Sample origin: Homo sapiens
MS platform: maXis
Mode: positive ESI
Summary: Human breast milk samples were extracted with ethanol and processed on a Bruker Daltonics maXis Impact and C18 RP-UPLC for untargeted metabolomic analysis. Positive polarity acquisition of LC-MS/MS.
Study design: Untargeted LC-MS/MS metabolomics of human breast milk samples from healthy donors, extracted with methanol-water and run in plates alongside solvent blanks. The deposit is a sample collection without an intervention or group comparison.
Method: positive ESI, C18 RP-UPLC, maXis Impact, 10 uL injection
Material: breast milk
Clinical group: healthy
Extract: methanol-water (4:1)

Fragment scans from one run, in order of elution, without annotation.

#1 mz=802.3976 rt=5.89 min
337.2729 999
338.2790 208
220.0366 193
122.0582 97
556.2941 80
152.0704 52
221.0426 48
294.0710 37
586.3076 33
381.9301 33

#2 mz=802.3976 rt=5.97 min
337.2740 999
556.3007 848
538.2930 275
338.2769 227
557.3039 220
152.0712 200
220.0355 156
586.3139 102
294.0736 101
188.0943 99

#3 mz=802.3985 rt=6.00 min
337.2728 999
556.3027 757
557.3032 339
538.2947 230
338.2774 209
586.3096 136
152.0703 134
587.3124 116
188.0903 113
294.0738 109

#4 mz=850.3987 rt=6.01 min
604.3013 999
385.2734 952
605.3028 312
586.2905 229
634.3171 209
386.2757 201
220.0361 165
140.0700 132
606.3044 127
616.3057 111

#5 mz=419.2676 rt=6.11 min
265.1316 999
247.1207 543
229.1104 212
211.1017 129
266.1363 115
283.1427 115
248.1268 38
401.2561 34
419.2632 28

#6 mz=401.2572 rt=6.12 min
265.1321 999
247.1214 448
229.1117 235
211.0992 95
283.1428 86
266.1340 71
248.1266 64
249.1541 42
231.0888 30
229.0761 26

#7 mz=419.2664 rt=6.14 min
265.1318 999
247.1214 573
229.1108 166
283.1418 153
211.0995 143
266.1357 88
248.1248 76
212.1027 32

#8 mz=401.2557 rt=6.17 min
265.1315 999
247.1198 435
229.1131 190
283.1434 156
211.1002 136
266.1342 116
249.1551 73
291.1632 63
167.0220 50
385.2768 47

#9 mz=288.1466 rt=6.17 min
265.1316 999
247.1202 367
266.1315 281
211.1024 204
283.1436 142
127.0412 105
267.1346 74
149.0183 69
242.1378 66
145.9248 60

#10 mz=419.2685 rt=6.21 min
265.1323 999
247.1209 855
229.1110 269
266.1353 153
211.0992 139
401.2523 109
419.2626 107
248.1270 92
283.1460 67
338.2052 52

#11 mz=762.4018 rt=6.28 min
516.3079 999
517.3062 249
220.0358 200
184.0733 172
140.0692 137
152.0686 118
276.0656 104
438.3039 92
122.0628 88
546.3229 87

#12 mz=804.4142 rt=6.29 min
339.2892 999
558.3170 812
340.2905 313
559.3229 230
220.0376 175
588.3306 154
540.3095 142
606.3431 129
152.0696 92
341.2916 69

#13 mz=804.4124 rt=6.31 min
339.2879 999
558.3171 926
540.3069 269
340.2933 265
559.3199 262
152.0703 182
588.3250 151
220.0337 148
560.3270 112
140.0691 96

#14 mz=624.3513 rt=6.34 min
622.0288 999
540.0037 122
477.9874 56
337.2711 55
558.0164 43
393.9689 38
455.9870 32
475.9914 32
570.3154 27
413.9746 26

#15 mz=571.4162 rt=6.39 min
297.2037 999
184.0733 548
313.2742 498
298.2067 258
335.0762 98
500.9615 85
215.9927 79
155.0093 78
185.0819 78
435.1273 75

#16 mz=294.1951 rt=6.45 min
275.1535 999
167.0219 532
131.0005 498
149.0127 333
257.1417 310
239.1312 283
223.0500 222
276.1599 173
95.0879 114
185.0298 101

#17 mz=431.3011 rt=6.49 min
331.1820 999
275.1527 955
223.0490 850
349.1853 801
293.1644 603
167.0218 578
131.0010 525
203.1093 423
112.0281 408
294.1911 386

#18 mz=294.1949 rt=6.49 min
275.1523 999
149.0120 432
239.1342 348
130.9993 257
257.1436 154
185.0329 142
223.0484 116
112.0256 97
168.0278 96
277.1370 88

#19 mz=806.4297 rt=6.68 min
341.3051 999
560.3330 933
561.3350 270
542.3266 204
342.3098 166
590.3444 164
152.0707 152
608.3544 93
294.0759 88
806.4314 83

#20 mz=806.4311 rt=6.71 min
341.3050 999
560.3338 946
561.3378 351
542.3222 203
342.3073 193
590.3496 161
220.0364 153
152.0698 104
140.0711 98
294.0746 96

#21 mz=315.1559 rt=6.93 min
275.1525 999
293.1641 543
257.1409 248
239.1304 231
291.1233 177
276.1558 146
271.1013 119
149.0590 117
311.1765 102
251.0730 94

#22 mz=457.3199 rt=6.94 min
275.1530 999
293.1634 527
257.1423 243
276.1548 160
239.1326 128
311.1747 56
294.1665 50
277.1849 46
258.1441 23

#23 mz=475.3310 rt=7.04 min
275.1529 999
293.1657 385
257.1438 250
239.1338 82
294.1673 78
276.1559 76
311.1763 47
277.1626 45
475.3302 31
258.1463 30

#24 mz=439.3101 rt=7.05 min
275.1537 999
293.1641 505
257.1406 314
239.1328 269
276.1564 156
437.1865 39
277.1716 36
294.1623 30
275.2008 28
311.1757 28

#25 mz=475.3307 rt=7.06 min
275.1527 999
293.1635 423
257.1443 212
276.1521 148
239.1300 129
311.1707 65
294.1685 44
258.1469 33
295.1686 28
307.1544 24

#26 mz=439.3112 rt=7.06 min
275.1541 999
293.1647 445
257.1434 195
239.1328 101
276.1512 99
311.1745 51
294.1629 43
353.2113 36
240.1334 34
351.1553 34

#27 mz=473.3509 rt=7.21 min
303.1831 999
223.0499 756
359.2102 589
217.1275 537
322.2254 469
377.2211 445
285.1722 304
112.0293 276
167.0225 271
149.0125 254

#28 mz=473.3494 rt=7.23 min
303.1832 999
223.0493 875
377.2213 624
217.1270 586
359.2111 553
322.2263 497
149.0117 400
167.0242 335
112.0303 328
285.1744 269

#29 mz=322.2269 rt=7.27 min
303.1835 999
167.0236 517
131.0024 408
149.0128 325
285.1743 276
267.1627 203
112.0295 170
223.0515 128
285.2458 124
229.2116 73

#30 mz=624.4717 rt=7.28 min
325.2350 999
622.0302 759
322.2272 224
540.0067 114
322.7280 100
217.1284 69
326.2403 57
303.1855 56
377.2221 52
359.2112 40

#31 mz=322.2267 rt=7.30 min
303.1850 999
149.0133 461
167.0224 415
285.1770 386
131.0000 299
267.1646 237
285.2420 215
304.1891 171
223.0513 121
131.0252 98

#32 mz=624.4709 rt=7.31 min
325.2352 999
622.0292 885
322.2273 211
540.0077 121
326.2380 80
217.1264 77
322.7304 76
477.9937 41
558.0174 35
303.1894 35

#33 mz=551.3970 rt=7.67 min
337.2050 999
374.2593 775
197.1186 368
167.0254 365
374.7582 320
319.1933 231
337.2712 224
149.0120 200
338.2113 195
206.1243 168

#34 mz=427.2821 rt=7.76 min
427.2830 999
337.2047 226
425.2805 145
171.0029 84
355.2136 84
317.1867 67
174.9934 66
107.0862 64
351.1561 61
134.9964 61

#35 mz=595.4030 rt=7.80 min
335.1891 999
317.1790 759
318.1830 238
336.1921 233
301.2052 50
302.2063 35
337.1949 31
319.1550 29
203.0245 23
299.0232 21

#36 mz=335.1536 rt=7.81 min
317.1797 999
318.1831 572
140.9846 457
174.9913 457
185.0093 408
227.0377 269
157.0161 259
142.9745 227
191.0007 203
150.0639 199

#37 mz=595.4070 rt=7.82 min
335.1896 999
317.1801 909
331.2200 503
336.1927 249
318.1865 176
313.2060 164
349.2317 94
353.1937 87
369.2324 85
317.2229 77

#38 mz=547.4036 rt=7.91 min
329.2000 999
311.1898 900
293.1776 306
330.2021 175
312.1925 167
313.1951 32
140.0676 30
294.1846 29
313.2215 24
217.0733 24

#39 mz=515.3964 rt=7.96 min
331.2149 999
350.2567 582
231.1427 563
223.0484 556
387.2419 480
313.2059 327
167.0225 283
350.7582 260
332.2157 255
405.2540 247

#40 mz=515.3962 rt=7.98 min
331.2162 999
223.0492 947
350.2564 628
231.1419 568
387.2431 554
405.2523 362
112.0294 350
313.2042 290
149.0126 282
332.2182 227

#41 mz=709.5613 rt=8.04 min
353.2662 999
379.2828 757
380.2851 172
354.2701 171
355.2690 41
377.2629 29
184.0746 27

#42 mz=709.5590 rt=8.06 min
379.2819 999
353.2669 887
354.2698 273
380.2845 134
184.0724 94
381.2915 46
377.2662 41
355.2779 41
382.1722 30
383.1626 27

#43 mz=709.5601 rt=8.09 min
379.2823 999
353.2664 390
380.2859 213
354.2705 76
381.2881 27

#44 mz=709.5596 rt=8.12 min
379.2823 999
353.2671 395
380.2859 206
354.2693 76
381.2901 26

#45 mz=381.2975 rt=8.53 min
189.0062 999
185.0115 786
174.9901 570
203.0214 544
199.0276 488
131.0020 414
170.9953 399
153.0209 388
195.0697 325
142.9997 312

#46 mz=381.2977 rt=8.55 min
189.0056 999
185.0120 615
203.0224 502
191.0002 479
181.0505 410
199.0255 395
131.0007 393
174.9931 378
170.9969 309
153.0225 250

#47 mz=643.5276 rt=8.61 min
643.5238 999
184.0734 270
641.4374 106
361.2715 73
339.2900 65
641.9336 60
283.1720 36
577.1729 34
612.0413 33
391.3040 33

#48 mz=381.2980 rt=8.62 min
189.0072 999
381.2974 935
174.9904 851
170.9935 594
185.0108 459
203.0216 410
191.0031 406
176.9829 347
130.9996 310
167.0349 269

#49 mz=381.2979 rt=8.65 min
381.2959 999
189.0061 983
185.0121 943
174.9920 784
203.0204 624
170.9953 586
153.0208 491
149.0091 429
199.0267 421
187.0067 374

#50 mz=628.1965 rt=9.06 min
355.0692 999
223.0621 976
299.0618 951
225.0413 609
356.0693 497
285.0075 416
371.1015 403
266.9953 230
167.0602 207
359.0235 207

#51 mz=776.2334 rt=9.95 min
355.0710 999
299.0623 425
223.0649 410
225.0415 363
359.0282 318
356.0716 295
371.0996 286
429.0874 235
167.0567 228
360.0306 224

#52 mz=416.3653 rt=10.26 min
151.0757 999
416.3641 330
191.1081 262
150.0678 208
152.0795 134
177.0911 69
122.0735 42
164.0823 40
192.1125 39
163.0773 31

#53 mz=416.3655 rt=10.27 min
151.0755 999
416.3650 275
150.0681 263
191.1075 246
152.0819 123
177.0919 65
123.0816 52
122.0732 28
165.0928 25
163.0746 23

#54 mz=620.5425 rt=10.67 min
540.0080 999
558.0190 382
477.9922 343
455.9873 230
393.9724 209
475.9944 194
415.9712 167
351.9597 156
227.1977 140
541.0104 98
